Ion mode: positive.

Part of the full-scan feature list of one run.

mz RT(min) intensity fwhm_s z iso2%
109.107 14.10 8.1e0 9 - -
421.344 14.10 6.1e0 3 - -
115.964 14.11 1.9e1 4 - -
483.275 14.11 4.1e1 10 - -
235.179 14.11 1.6e1 4 - -
538.189 14.11 1.2e1 8 - -
261.227 14.12 2.6e1 6 - -
397.390 14.12 7.1e0 4 - -
337.154 14.13 4.7e1 5 - -
270.603 14.13 2.9e1 6 - -
449.268 14.13 2.5e1 6 - -
707.490 14.13 5.1e0 3 - -
965.544 14.14 3.0e1 6 - -
578.198 14.14 2.3e1 7 - -
100.014 14.14 1.9e1 7 - -
156.993 14.14 9.1e0 4 - -
374.165 14.16 7.1e0 4 - -
144.983 14.16 1.2e1 3 - -
102.128 14.16 1.0e1 4 - -
540.702 14.16 9.1e0 4 - -
485.298 14.16 8.1e0 4 - -
115.966 14.17 2.5e1 14 - -
272.099 14.17 8.3e0 5 - -
512.754 14.17 7.1e0 5 - -
141.980 14.18 4.0e1 4 - -
967.563 14.18 8.1e0 5 - -
300.973 14.18 5.1e0 6 - -
270.599 14.19 2.7e1 9 - -
101.072 14.19 2.3e1 13 - -
101.507 14.19 1.5e1 4 - -
537.198 14.20 2.8e1 9 - -
531.400 14.20 2.6e1 5 - -
641.127 14.20 1.4e1 4 - -
440.430 14.20 5.9e0 2 - -
578.205 14.21 2.1e1 4 - -
145.956 14.21 1.8e1 5 - -
484.282 14.21 1.8e1 2 - -
575.416 14.21 9.1e0 11 - -
182.969 14.22 3.9e1 5 - -
639.136 14.22 2.6e1 11 - -
223.991 14.22 2.6e1 6 - -
711.491 14.22 9.1e0 7 - -
109.518 14.22 8.3e0 7 - -
947.557 14.22 8.1e0 4 - -
309.106 14.22 7.1e0 4 - -
576.416 14.22 6.2e0 6 - -
140.950 14.22 5.4e0 4 - -
506.247 14.23 1.9e1 5 - -
241.892 14.23 1.9e1 4 - -
733.452 14.23 1.5e1 8 - -
584.513 14.23 6.1e0 5 - -
965.539 14.24 2.8e1 4 - -
154.972 14.24 1.3e1 4 - -
271.097 14.25 4.3e1 51 - -
140.998 14.25 4.1e1 9 - -
113.017 14.25 3.8e1 38 - -
186.985 14.25 3.1e1 8 - -
158.970 14.25 2.7e1 4 - -
570.465 14.25 1.9e1 4 - -
142.994 14.26 2.3e1 6 - -
302.983 14.26 2.2e1 5 - -
178.992 14.26 8.1e0 7 - -
536.188 14.27 2.4e1 4 - -
531.407 14.27 2.4e1 4 - -
641.114 14.27 1.3e1 6 - -
1023.481 14.27 1.2e1 4 - -
619.439 14.27 1.1e1 6 - -
616.438 14.27 6.1e0 4 - -
263.244 14.28 1.3e1 5 - -
270.603 14.29 2.8e1 3 - -
245.886 14.29 2.1e1 3 - -
639.123 14.30 2.3e1 4 - -
337.280 14.30 1.7e1 5 - -
417.230 14.30 9.1e0 4 - -
512.720 14.30 7.1e0 3 - -
273.176 14.30 5.1e0 6 - -
153.983 14.30 5.1e0 5 - -
284.912 14.31 2.5e1 6 - -
485.292 14.31 2.4e1 4 - -
101.075 14.31 2.0e1 5 - -
354.929 14.31 5.1e0 5 - -
468.286 14.32 1.5e1 4 - -
682.156 14.32 7.1e0 7 - -
467.275 14.32 4.0e1 5 - -
540.207 14.32 3.0e1 6 - -
506.263 14.32 1.9e1 6 - -
578.188 14.32 1.9e1 3 - -
100.965 14.32 8.1e0 8 - -
165.989 14.33 2.1e1 5 - -
433.246 14.33 1.4e1 4 - -
378.347 14.33 1.0e1 6 - -
438.392 14.33 9.4e0 3 - -
247.884 14.33 6.1e0 4 - -
100.012 14.34 2.2e1 22 - -
312.263 14.34 2.1e1 7 - -
1021.440 14.34 1.1e1 8 - -
355.286 14.34 1.0e1 5 - -
110.018 14.35 1.9e1 4 - -
144.982 14.35 1.4e1 6 - -
544.196 14.35 6.1e0 4 - -
